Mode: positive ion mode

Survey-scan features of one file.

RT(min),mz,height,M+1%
3.22,862.799,4.0e3,-
3.22,718.835,3.5e3,-
3.22,854.609,1.7e4,21
3.22,565.800,6.4e3,58
3.23,672.438,7.0e3,36
3.23,236.999,6.1e3,-
3.23,256.954,3.4e3,-
3.23,257.979,5.0e3,-
3.23,791.414,4.0e3,-
3.24,843.405,8.4e3,-
3.24,843.208,7.9e3,-
3.24,843.614,6.8e3,-
3.24,843.816,4.6e3,-
3.24,633.541,4.0e3,-
3.24,843.603,5.8e3,-
3.24,273.955,5.6e3,-
3.24,633.343,4.7e3,-
3.25,817.799,8.3e3,-
3.25,580.308,5.4e3,64
3.25,817.592,7.3e3,-
3.25,818.000,6.4e3,-
3.25,450.038,5.1e3,-
3.25,817.396,3.5e3,-
3.26,339.048,8.5e3,-
3.26,655.290,1.3e4,112
3.26,900.832,5.0e3,-
3.26,491.971,4.9e3,-
3.26,622.847,4.6e3,-
3.26,900.626,4.0e3,-
3.27,818.385,4.7e3,-
3.27,491.726,4.5e3,86
3.27,901.034,4.1e3,-
3.27,718.022,4.1e3,141
3.27,115.961,3.5e3,-
3.27,676.598,5.2e3,-
3.27,676.842,4.9e3,-
3.28,591.527,1.3e4,-
3.28,739.156,1.2e4,47
3.28,739.407,1.2e4,-
3.28,591.728,9.7e3,-
3.28,738.906,7.5e3,42
3.28,591.325,6.9e3,-
3.28,591.928,6.5e3,-
3.28,553.777,6.0e3,53
3.28,740.702,3.7e3,85
3.28,553.783,6.7e3,48
3.28,149.045,4.4e3,-
3.29,203.063,1.3e4,14
3.29,553.530,5.2e3,100
3.29,282.903,3.9e3,-
3.30,151.035,6.5e3,-
3.30,257.975,5.4e3,-
3.30,299.109,2.2e4,13
3.30,642.316,5.0e3,-
3.30,315.080,4.6e3,-
3.30,550.630,4.1e3,85
3.31,176.555,4.7e3,-
3.31,602.854,6.7e3,70
3.31,736.384,3.9e3,68
3.32,597.566,7.9e3,39
3.32,597.316,6.7e3,87
3.32,870.013,5.5e3,-
3.32,725.360,3.4e3,-
3.32,285.131,1.6e4,-
3.32,798.374,8.9e3,-
3.32,790.186,8.3e3,-
3.32,869.814,4.9e3,-
3.32,869.608,4.8e3,-
3.32,794.784,4.6e3,-
3.32,805.357,4.3e3,-
3.32,992.968,4.2e3,95
3.32,789.982,4.2e3,-
3.32,665.488,3.9e3,-
3.32,870.212,3.8e3,-
3.32,724.849,3.7e3,119
3.32,794.572,3.6e3,-
3.33,185.115,2.1e4,-
3.33,797.979,1.6e4,-
3.33,797.774,1.4e4,-
3.33,798.175,1.2e4,-
3.33,790.387,9.3e3,-
3.33,997.215,9.0e3,-
3.33,939.741,8.8e3,-
3.33,591.977,8.6e3,-
3.33,996.965,8.1e3,95
3.33,790.587,7.0e3,-
3.33,665.148,6.5e3,-
3.33,993.216,5.1e3,-
3.33,805.570,4.7e3,-
3.33,997.708,4.6e3,-
3.33,247.083,4.5e3,-
3.33,592.314,4.3e3,-
3.33,996.712,4.3e3,-
3.33,849.959,3.9e3,-
3.33,846.069,2.2e4,-
3.33,846.171,1.6e4,-
3.33,939.850,1.2e4,-
3.33,472.275,8.4e3,-
3.33,664.979,5.1e3,98
3.33,771.340,3.8e3,-
3.34,650.980,1.2e4,-
3.34,237.002,5.9e3,-
3.34,651.137,8.8e3,-
3.34,741.623,8.5e3,102
3.34,705.563,7.5e3,-
3.34,715.513,7.1e3,-
3.34,858.406,6.7e3,-
3.34,715.350,6.2e3,55
3.34,858.610,6.1e3,-
3.34,474.669,3.6e3,-
3.34,728.970,3.4e3,-
3.35,240.150,2.3e4,17
3.35,537.279,1.1e4,39
3.35,858.212,5.8e3,-
3.35,858.807,5.0e3,-
3.35,529.333,4.6e3,-
3.35,833.008,3.8e3,-
3.35,858.009,3.6e3,-
3.35,465.554,4.3e3,80
3.35,832.592,4.3e3,-
3.35,694.337,3.6e3,-
3.35,895.823,3.5e3,-
3.35,870.424,3.4e3,-
3.36,678.849,1.7e4,76
3.36,370.507,9.2e3,64
3.36,832.798,5.5e3,-
3.36,694.168,3.7e3,-
3.36,555.254,4.5e3,81
3.36,940.411,3.5e3,-
3.37,942.392,1.1e4,68
3.37,594.550,5.9e3,-
3.37,257.975,5.0e3,-
3.37,257.135,4.3e3,-
3.37,939.959,1.2e4,-
3.37,940.072,1.0e4,-
3.37,641.584,5.8e3,77
3.37,594.298,5.0e3,77
3.37,535.311,4.6e3,74
3.37,713.409,4.1e3,129
3.38,940.294,6.2e3,-
3.38,535.564,5.8e3,-
3.38,341.130,4.3e3,-
3.38,324.179,3.9e3,-
3.39,998.565,7.1e3,-
3.39,655.959,4.7e3,-
3.39,819.691,4.5e3,-
3.39,530.314,4.3e3,49
3.39,656.353,4.0e3,-
3.39,537.796,3.8e3,44
3.39,274.198,3.5e3,-
3.39,819.944,4.6e3,57
3.39,656.160,4.6e3,-
3.40,218.974,4.6e3,-
3.41,268.087,4.7e3,-
3.42,273.951,5.2e3,-
3.42,771.998,4.4e3,-
3.42,586.526,3.7e3,-
3.42,203.063,1.7e4,14
3.42,199.188,5.5e3,-
3.42,257.979,5.0e3,-
3.42,772.193,3.4e3,-
3.43,772.404,4.2e3,-
3.43,805.187,1.2e4,-
3.43,805.593,1.0e4,-
3.43,805.790,7.8e3,-
3.43,842.602,7.0e3,-
3.43,842.800,6.6e3,-
3.43,177.955,6.3e3,-
3.43,804.990,5.7e3,-
3.43,583.290,4.2e3,-
3.44,873.942,6.1e3,92
3.44,715.941,4.4e3,-
3.44,637.873,4.4e3,-
3.44,695.305,1.4e4,99
3.44,540.705,9.4e3,72
3.44,721.265,7.1e3,-
3.44,702.622,7.1e3,142
3.44,715.271,4.4e3,-
3.44,638.366,3.7e3,-
3.45,720.604,9.7e3,34
3.45,540.950,7.0e3,-
3.45,702.628,6.5e3,156
3.46,615.704,7.8e3,-
3.46,413.694,6.6e3,45
3.46,615.903,6.5e3,-
3.46,769.620,4.6e3,-
3.46,769.369,4.6e3,58
3.46,788.430,3.6e3,59
3.48,304.249,1.1e4,-
3.48,719.703,6.5e3,79
3.48,229.142,6.5e3,-
3.48,720.371,4.1e3,-
3.49,723.737,4.3e3,-
3.50,184.002,1.5e4,-
3.50,331.208,1.1e4,17
3.50,273.951,4.9e3,-
3.51,98.984,6.4e3,-
3.51,183.080,3.6e3,-
3.52,316.053,2.0e4,-
3.52,188.918,1.5e4,-
